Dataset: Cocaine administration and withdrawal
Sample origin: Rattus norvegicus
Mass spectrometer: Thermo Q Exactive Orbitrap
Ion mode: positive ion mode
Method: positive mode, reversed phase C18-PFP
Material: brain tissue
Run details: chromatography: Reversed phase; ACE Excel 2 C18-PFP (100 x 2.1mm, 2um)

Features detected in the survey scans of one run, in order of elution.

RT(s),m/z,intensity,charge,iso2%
187,763.4,5.2e4,-,-
187,993.8,4.7e4,1,-
187,993.0,4.0e4,-,-
187,727.6,3.4e4,-,-
187,847.4,3.3e4,-,-
187,774.0,3.3e4,-,-
187,745.0,3.1e4,-,-
187,648.3,2.8e4,-,-
187,872.0,2.8e4,-,-
187,347.4,2.6e4,-,-
187,853.3,2.4e4,-,-
187,779.7,4.1e4,-,-
187,663.5,4.0e4,-,-
187,926.6,3.9e4,-,-
187,769.6,3.5e4,-,-
187,293.2,3.3e4,-,-
187,596.7,3.3e4,-,-
187,773.1,3.2e4,-,-
187,806.3,3.0e4,-,-
187,346.2,3.0e4,-,-
187,608.0,2.8e4,-,-
187,597.6,2.7e4,-,-
187,790.9,2.6e4,-,-
187,565.1,2.5e4,-,-
187,856.5,2.4e4,-,-
188,694.7,6.0e4,-,-
188,188.1,5.2e4,-,-
188,759.8,5.1e4,-,-
188,773.4,4.9e4,-,-
188,908.1,4.7e4,-,-
188,728.4,3.3e4,-,-
188,767.1,3.2e4,-,-
188,506.3,3.1e4,-,-
188,502.2,3.1e4,-,-
188,926.2,3.0e4,-,-
188,797.3,2.7e4,-,-
188,680.0,2.7e4,-,-
188,849.3,2.7e4,-,-
188,597.1,9.7e4,-,-
188,908.7,9.7e4,-,-
188,752.8,8.2e4,-,-
188,695.4,4.5e4,-,-
188,843.0,3.1e4,1,-
188,729.8,2.7e4,-,-
188,860.1,2.4e4,-,-
189,216.3,4.9e4,-,-
189,894.4,3.6e4,-,-
189,307.3,3.5e4,-,-
189,726.5,3.4e4,-,-
189,729.3,3.0e4,-,-
189,712.0,2.9e4,-,-
189,717.7,2.5e4,-,-
189,959.8,9.8e4,1,-
189,751.7,6.1e4,-,-
189,594.3,5.2e4,1,-
189,540.3,3.1e4,-,-
189,319.2,2.6e4,-,-
189,228.1,3.2e4,-,-
189,690.6,2.7e4,-,-
190,959.4,7.9e4,-,-
190,719.7,7.6e4,-,-
190,720.8,7.2e4,-,-
190,359.2,3.1e4,-,-
190,839.6,2.9e4,-,-
190,754.4,2.6e4,-,-
190,826.8,4.3e4,-,-
190,525.4,3.5e4,-,-
190,839.1,3.3e4,-,-
190,825.9,2.7e4,-,-
190,881.4,2.6e4,1,-
191,583.3,6.5e4,1,-
191,816.4,5.3e4,-,-
191,503.3,3.7e4,-,-
191,233.4,3.3e4,-,-
191,758.3,2.6e4,-,-
191,666.2,2.4e4,1,-
191,588.1,4.2e4,-,-
191,361.2,2.8e4,-,-
191,785.3,8.7e4,1,-
191,792.5,4.8e4,-,-
191,791.7,4.4e4,-,-
191,232.1,3.9e4,-,-
191,362.2,3.8e4,-,-
191,378.0,3.4e4,-,-
191,914.9,3.1e4,1,-
191,748.3,2.7e4,-,-
191,582.6,2.5e4,-,-
191,991.1,2.3e4,-,-
192,279.1,3.3e4,-,-
192,250.1,3.3e4,-,-
192,698.2,3.0e4,-,-
192,770.5,2.8e4,1,-
192,195.1,9.8e4,-,-
192,940.9,4.3e4,-,-
192,704.5,3.9e4,1,-
192,313.1,3.9e4,-,-
192,706.6,3.7e4,-,-
192,159.1,3.2e4,-,-
192,672.2,2.9e4,-,-
192,938.7,2.8e4,1,-
192,788.6,2.4e4,1,-
193,706.1,6.5e4,-,-
193,495.2,5.0e4,-,-
193,496.2,4.4e4,1,-
193,809.3,4.0e4,1,-
193,143.2,3.4e4,-,-
193,678.3,2.8e4,1,-
193,709.9,2.6e4,1,-
193,714.4,4.1e4,-,-
193,892.2,4.0e4,-,-
193,941.4,3.8e4,-,-
193,911.6,3.7e4,1,-
193,780.8,2.5e4,-,-
193,974.9,2.5e4,-,-
194,995.1,8.8e4,1,-
194,633.0,8.3e4,1,18
194,315.2,8.2e4,-,-
194,892.8,5.6e4,1,-
194,607.2,3.8e4,1,-
194,804.6,3.5e4,-,-
194,664.4,3.2e4,-,-
194,316.2,3.2e4,-,-
194,904.5,2.6e4,-,-
194,642.4,2.3e4,-,-
194,898.0,3.5e4,-,-
194,746.4,2.9e4,-,-
194,723.7,2.9e4,-,-
194,761.9,2.6e4,-,-
194,802.0,2.5e4,-,-
195,860.6,8.5e4,1,-
195,688.8,3.3e4,-,-
195,550.3,3.1e4,-,-
195,750.5,2.7e4,-,-
195,194.1,6.8e4,-,-
195,903.2,5.3e4,-,-
195,638.3,4.5e4,-,-
195,193.3,4.2e4,-,-
195,902.3,3.6e4,-,-
195,177.0,3.5e4,-,-
195,328.3,3.1e4,-,-
195,296.2,2.4e4,-,-
195,295.1,2.3e4,-,-
195,192.1,1.1e5,-,-
195,731.0,3.0e4,-,-
196,212.9,5.5e4,-,-
196,798.9,5.4e4,-,-
196,253.1,3.2e4,-,-
196,901.3,2.9e4,-,-
196,621.6,2.5e4,-,-
196,866.1,2.5e4,-,-
196,247.2,2.4e4,-,-
196,901.0,3.7e4,-,-
196,764.1,3.0e4,-,-
196,547.3,3.0e4,-,-
196,743.4,2.9e4,-,-
196,759.7,2.9e4,-,-
196,871.9,2.5e4,-,-
197,744.1,5.2e4,-,-
197,95.0,4.7e4,-,-
197,569.4,2.7e4,-,-
197,812.6,2.7e4,-,-
197,462.3,5.5e4,-,-
197,463.4,3.8e4,1,-
197,880.5,2.6e4,-,-
197,461.4,2.4e4,-,-
197,753.7,5.3e4,1,-
197,768.8,5.0e4,1,-
197,914.2,2.3e4,1,-
198,753.0,7.4e4,1,-
198,649.3,3.1e4,-,-
198,811.8,2.4e4,-,-
198,830.1,2.3e4,1,-
198,782.4,9.8e4,1,18
198,301.0,3.2e4,-,-
199,173.0,6.0e4,-,-
199,648.4,2.8e4,-,-
199,810.0,2.8e4,-,-
199,94.2,2.6e4,-,-
199,214.0,1.0e5,-,-
199,197.0,9.9e4,-,-
199,813.7,4.6e4,1,-
199,280.1,3.4e4,-,-
199,835.3,2.7e4,-,-
199,80.3,2.6e4,-,-
200,925.2,4.2e4,-,-
200,682.4,3.1e4,1,-
200,703.1,2.8e4,-,-
200,794.0,6.1e4,-,-
200,702.5,4.7e4,-,-
200,788.6,4.7e4,1,-
200,707.3,4.2e4,-,-
200,175.0,3.6e4,-,-
200,350.1,3.1e4,-,-
200,594.2,2.9e4,1,-
200,839.1,6.9e4,1,29
200,896.1,4.9e4,1,-
200,948.3,4.1e4,-,-
200,802.5,3.6e4,1,-
200,645.2,3.1e4,-,-
200,878.4,2.8e4,-,-
